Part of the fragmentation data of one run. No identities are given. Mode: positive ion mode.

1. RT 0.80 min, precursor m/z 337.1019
strong (>30%): 337.104
medium (5-30%): 122.094 133.977 139.052 165.089 185.903 219.103 220.068 225.038 240.887 279.152 293.121 307.878 310.912 319.863

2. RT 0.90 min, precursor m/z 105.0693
strong (>30%): 105.069
medium (5-30%): 105.032 105.047

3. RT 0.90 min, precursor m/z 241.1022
strong (>30%): 241.104
medium (5-30%): 101.064 107.085 133.096 140.918 170.852 183.068 194.896 197.127 201.145 207.140 209.030 223.091

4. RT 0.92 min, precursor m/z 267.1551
strong (>30%): 267.153
medium (5-30%): 154.109 159.000 164.031 171.060 233.155 233.228 240.019 248.906 249.141 251.015 264.853
weak (<5%): 211.213

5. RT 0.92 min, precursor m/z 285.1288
strong (>30%): 113.060 181.018 285.127
medium (5-30%): 86.072 113.149 154.898 164.918 217.047 224.074 224.143 236.895 261.735 275.055 275.081
weak (<5%): 263.148

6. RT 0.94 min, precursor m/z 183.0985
strong (>30%): 131.975 148.976 159.969 183.098
medium (5-30%): 84.958 90.931 97.970 109.067 113.964 133.068 137.094 141.941 145.952 146.941 146.957 149.000 158.967 162.005 164.968 167.061 177.983 179.977

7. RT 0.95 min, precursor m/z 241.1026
strong (>30%): 143.118 181.078 223.088 241.103
medium (5-30%): 137.098 159.030 181.018 183.095 212.224 213.093 225.142 225.187

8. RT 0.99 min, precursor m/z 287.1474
strong (>30%): 113.060
medium (5-30%): 85.020 113.079 114.057 157.087 161.073 211.105 212.064 213.168 230.081 242.002 247.017 248.939 251.200 261.022 268.955 269.003 271.016 271.925

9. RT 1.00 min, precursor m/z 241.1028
strong (>30%): 241.102
medium (5-30%): 101.074 106.041 138.090 143.113 159.960 164.028 179.008 183.096 212.035 212.923 219.946 223.010 223.129 225.112
weak (<5%): 225.082

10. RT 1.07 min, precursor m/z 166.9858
strong (>30%): 102.969 134.039 135.978 145.017 166.986
medium (5-30%): 84.960 123.074

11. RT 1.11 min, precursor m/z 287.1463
strong (>30%): 113.061
medium (5-30%): 111.112 114.079 153.008 157.084 157.134 163.152 193.018 194.907 197.837 213.127 213.168 269.220 285.129 285.294

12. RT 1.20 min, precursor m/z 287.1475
strong (>30%): 113.059
medium (5-30%): 114.064 123.079 165.081 173.016 187.113 198.981 240.043 255.916 269.038 285.129

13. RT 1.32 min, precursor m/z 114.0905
strong (>30%): 114.091
medium (5-30%): 113.066 114.063
weak (<5%): 114.313

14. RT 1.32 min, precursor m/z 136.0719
strong (>30%): 136.073
medium (5-30%): 116.544

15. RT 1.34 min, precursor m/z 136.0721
strong (>30%): 136.076
medium (5-30%): 75.102 89.061

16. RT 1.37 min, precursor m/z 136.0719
strong (>30%): 136.073
medium (5-30%): 136.036 136.157

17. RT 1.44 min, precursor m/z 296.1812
strong (>30%): 183.097
medium (5-30%): 115.109 116.068 136.076 139.047 165.088 184.105 195.138 206.994 232.741 248.986 271.046 274.922 275.130 279.231
weak (<5%): 184.082

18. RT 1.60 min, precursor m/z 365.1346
strong (>30%): 365.137
medium (5-30%): 156.078 177.050 181.074 183.103 212.944 227.068 229.089 250.932 253.146 254.151 256.181 265.105 267.054 300.889 304.115 313.198 335.164 347.314 363.179 363.210

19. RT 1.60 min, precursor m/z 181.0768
strong (>30%): 159.965 181.075
medium (5-30%): 112.954 123.971 124.050 130.961 135.086 135.113 136.036 141.957 162.020 163.106 165.078 177.978

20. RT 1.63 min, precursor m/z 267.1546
strong (>30%): 267.157
medium (5-30%): 111.118 181.122 212.961 224.903 227.094 229.055 231.134 249.150 250.935 251.182 264.023 265.141

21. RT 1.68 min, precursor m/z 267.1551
strong (>30%): 267.156
medium (5-30%): 124.080 137.058 155.144 171.135 186.180 197.082 223.132 233.998 237.048 241.072 243.008 249.144 251.185
weak (<5%): 196.878

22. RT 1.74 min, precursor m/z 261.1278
strong (>30%): 261.131
medium (5-30%): 117.072 143.103 203.954 209.160 217.076 217.895 235.087 238.925

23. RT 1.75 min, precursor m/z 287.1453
strong (>30%): 113.059
medium (5-30%): 102.064 114.049 114.064 123.044 141.164 167.103 187.028 201.052 202.999 212.918 217.097 220.875 226.135 244.962 247.052 247.080 260.062 268.162 271.200 273.313

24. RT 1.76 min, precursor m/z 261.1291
strong (>30%): 261.131
medium (5-30%): 101.060 113.058 160.929 193.118 225.136 227.115 234.995 243.089 243.157 248.133

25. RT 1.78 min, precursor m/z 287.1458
strong (>30%): 113.061 193.015
medium (5-30%): 84.044 205.084 209.013 212.912 225.076 246.142 246.914 250.075 252.921 253.184 257.911 259.891 285.129

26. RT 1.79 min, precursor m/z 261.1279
strong (>30%): 261.130
medium (5-30%): 92.047 113.058 172.140 173.121 175.031 183.138 185.059 197.003 201.054 202.098 217.064 225.130 227.156 231.051 240.068 242.955 244.006 245.171 259.086
weak (<5%): 167.108

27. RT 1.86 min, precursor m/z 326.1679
strong (>30%): 212.918 326.170
medium (5-30%): 102.062 110.071 127.110 145.099 154.071 156.073 166.083 219.143 223.135 231.897 247.117 253.155 254.040 264.176 265.154 280.167 282.184 305.078 307.154 309.018

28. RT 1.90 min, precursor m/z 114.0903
strong (>30%): 114.092
weak (<5%): 102.005

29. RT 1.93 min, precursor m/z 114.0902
strong (>30%): 114.092
medium (5-30%): 113.058 113.096

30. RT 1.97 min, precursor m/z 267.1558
strong (>30%): 267.155
medium (5-30%): 92.061 105.067 120.082 121.085 148.123 155.973 173.150 195.121 205.058 207.091 219.093 225.073 231.055 232.046 232.143 249.143 265.105 265.138

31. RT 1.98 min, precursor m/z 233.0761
strong (>30%): 233.076
medium (5-30%): 134.039 144.953 167.915 174.989 209.070 210.042 213.048 213.927 216.076 231.094

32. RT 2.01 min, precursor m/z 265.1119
strong (>30%): 96.992 97.060 120.077 123.046 127.077 150.970 155.111 173.050 202.129 211.879 219.043 223.079 223.100 224.103 240.927 247.055 249.056 249.078 263.092

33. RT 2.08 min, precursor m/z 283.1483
strong (>30%): 283.150
medium (5-30%): 105.065 130.979 155.141 187.058 192.054 195.104 197.014 202.115 214.930 217.196 220.990 223.091 224.169 225.103 229.122 241.134 265.021 265.131 269.092
weak (<5%): 102.943 264.078

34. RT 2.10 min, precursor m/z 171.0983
strong (>30%): 111.083 147.051 171.098
medium (5-30%): 153.093 153.124

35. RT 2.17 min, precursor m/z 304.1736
strong (>30%): 113.061 137.057
medium (5-30%): 113.977 114.060 136.073 138.078 142.045 160.994 165.058 182.957 186.130 221.040 227.884 229.031 259.051 259.099 263.108 268.155 274.100 285.176 286.081 302.170

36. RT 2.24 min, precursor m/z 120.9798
strong (>30%): 84.959 102.968
medium (5-30%): 120.982

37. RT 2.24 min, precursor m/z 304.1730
strong (>30%): 113.059 172.022 241.932
medium (5-30%): 113.028 113.081 127.144 165.078 172.116 179.099 185.078 197.023 207.137 213.075 231.058 257.150 258.932 259.067 269.151 287.147 302.159 302.208 304.174

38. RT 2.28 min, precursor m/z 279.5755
strong (>30%): 185.078 268.071 277.077
medium (5-30%): 89.021 97.967 120.075 158.999 178.952 184.042 184.073 195.013 199.043 203.025 204.056 209.069 221.058 228.983 234.049 237.026 259.065 261.084 264.075

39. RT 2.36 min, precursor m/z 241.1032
strong (>30%): 241.104
medium (5-30%): 86.098 117.068 121.099 133.086 151.075 158.994 179.107 181.085 195.138 213.130 223.134

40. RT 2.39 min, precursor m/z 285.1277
strong (>30%): 113.061 267.126 285.132
medium (5-30%): 97.064 109.102 124.111 145.042 166.060 166.096 171.050 177.077 230.925 243.134 246.088 249.143 251.169 266.115 266.144 266.911 267.160 278.138 283.142

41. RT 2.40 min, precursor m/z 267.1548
strong (>30%): 251.182 267.158
medium (5-30%): 157.107 173.095 249.018 249.065 249.178

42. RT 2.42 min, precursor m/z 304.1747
strong (>30%): 113.060 215.907
medium (5-30%): 110.067 114.064 171.016 171.112 189.156 190.976 197.009 204.136 225.046 231.015 231.140 243.052 254.259 275.077 277.099 285.186 285.277 287.039 288.207 297.078

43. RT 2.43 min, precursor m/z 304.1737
strong (>30%): 113.063 261.068
medium (5-30%): 118.087 137.058 152.073 207.140 211.056 211.134 231.112 237.035 239.128 241.038 241.066 243.055 257.077 259.038 273.069 279.088 283.055 284.098 285.166 287.154

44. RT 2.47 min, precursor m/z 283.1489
strong (>30%): 283.151
medium (5-30%): 143.108 155.112 160.960 183.144 187.140 189.126 201.974 209.013 221.067 229.934 230.886 240.075 249.037 251.912 265.142 265.171 265.265 266.144 267.130 277.076 279.925

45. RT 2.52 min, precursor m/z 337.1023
strong (>30%): 337.106
medium (5-30%): 105.034 120.080 122.100 139.054 140.146 166.080 196.892 198.053 208.113 211.091 223.094 227.035 237.072 252.076 295.916 305.026 305.151 319.097 332.148 332.203 335.168

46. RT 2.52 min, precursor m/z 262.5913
strong (>30%): 251.087
medium (5-30%): 91.053 95.093 97.031 110.957 111.047 113.046 119.087 155.109 162.055 164.059 172.090 191.064 193.143 195.010 203.036 205.050 212.067 213.020 227.074 251.154 253.098

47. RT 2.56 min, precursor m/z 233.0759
strong (>30%): 95.087 125.096 177.093 179.073 183.060 193.077 197.115 206.058 214.146 215.123 216.127 217.108

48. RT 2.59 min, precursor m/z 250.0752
strong (>30%): 82.039 99.044 107.047 110.974 163.002 182.995 183.087 184.064 187.034 191.110 191.180 193.063 193.090 194.982 199.016 201.004 205.056 205.116 231.064 231.931 237.030 238.027

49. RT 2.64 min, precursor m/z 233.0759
strong (>30%): 233.079
medium (5-30%): 107.056 123.944 139.033 159.092 189.090 200.056 203.928 206.061 213.083 215.041 216.106 217.103 223.091
weak (<5%): 186.998 225.010

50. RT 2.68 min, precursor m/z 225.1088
strong (>30%): 225.110
medium (5-30%): 99.042 100.054 125.095 137.090 143.139 151.114 161.131 165.083 167.111 175.007 177.984 179.977 191.105 191.140 196.129 206.976 207.054 207.154 208.964 209.108

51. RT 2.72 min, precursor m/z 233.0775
strong (>30%): 217.109 233.078
medium (5-30%): 109.052 111.039 112.046 125.096 134.993 155.072 160.995 173.083 197.124 199.067 215.126 217.078

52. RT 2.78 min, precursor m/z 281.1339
strong (>30%): 281.135
medium (5-30%): 85.066 141.074 145.051 165.071 172.119 180.135 193.038 194.960 212.001 223.103 231.064 233.079 239.103 240.105 245.149 246.076 251.081 264.159 265.079 265.148

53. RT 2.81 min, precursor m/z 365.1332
strong (>30%): 85.061 175.137 209.004 289.172 311.849 353.124 365.137
medium (5-30%): 86.096 102.090 121.101 193.052 219.064 227.047 265.141 274.863 276.066 289.142 305.123 345.117 349.202 363.069 363.172

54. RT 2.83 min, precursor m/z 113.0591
strong (>30%): 113.028 113.060
medium (5-30%): 113.007 113.111

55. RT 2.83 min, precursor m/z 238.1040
strong (>30%): 105.030 113.058 120.084 134.055 163.052 163.075 167.054 174.076 192.104 202.098 203.070 203.113 212.018 219.070 220.124 226.102 238.106
medium (5-30%): 85.057 163.062

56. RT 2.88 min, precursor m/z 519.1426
strong (>30%): 519.145
medium (5-30%): 151.038 181.051 181.087 209.131 213.043 217.164 223.073 223.138 234.086 241.093 251.125 254.027 259.134 281.128 289.185 322.127 337.098 376.116 390.896 394.819 517.097

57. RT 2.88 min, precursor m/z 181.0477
strong (>30%): 119.089 125.038 130.995 141.960 149.099 159.969 162.009 171.065

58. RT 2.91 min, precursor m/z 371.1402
strong (>30%): 116.070 153.101 157.154 158.109 166.129 186.128 201.004 257.000 261.106 278.071 298.071 301.094 305.053 311.083 311.125 328.250 342.086 343.103 353.217 367.114 369.185 369.227

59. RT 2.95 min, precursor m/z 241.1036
strong (>30%): 140.049 241.106
medium (5-30%): 97.101 101.054 127.052 149.101 160.083 181.047 183.100 198.092 206.198 221.084 223.135

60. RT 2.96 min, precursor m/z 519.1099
strong (>30%): 132.101 267.153 490.874 517.297 517.500
medium (5-30%): 103.060 129.101 181.060 213.097 227.074 245.077 247.128 305.161 356.086 478.034 488.682 489.814 507.499 513.890 516.598 517.105 519.111

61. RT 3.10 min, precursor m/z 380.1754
strong (>30%): 190.112 248.140
medium (5-30%): 120.080 163.119 172.101 189.113 210.146 211.093 223.095 225.111 230.127 231.164 249.142 264.150 264.995 278.071 319.214 338.200 363.172 363.210 364.129 380.180

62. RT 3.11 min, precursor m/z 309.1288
strong (>30%): 309.131
medium (5-30%): 130.085 162.065 167.070 181.050 216.100 248.108 263.080 307.151
weak (<5%): 124.991 157.124 169.086 226.111 251.179 257.141 265.141 267.126 269.053 279.082 291.265 292.221 293.042

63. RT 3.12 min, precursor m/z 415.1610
strong (>30%): 209.049 245.068 246.073 263.081 399.272 415.162
medium (5-30%): 109.102 131.091 157.017 160.992 168.000 180.079 183.038 223.023 227.058 233.085 245.028 264.079 270.991 281.094 282.087 333.053

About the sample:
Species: Homo sapiens
Mass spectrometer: maXis
Method: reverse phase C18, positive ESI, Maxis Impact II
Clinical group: healthy
Time: Week 4
Material: skin swab, chest
Dataset: Lululemon clothes study
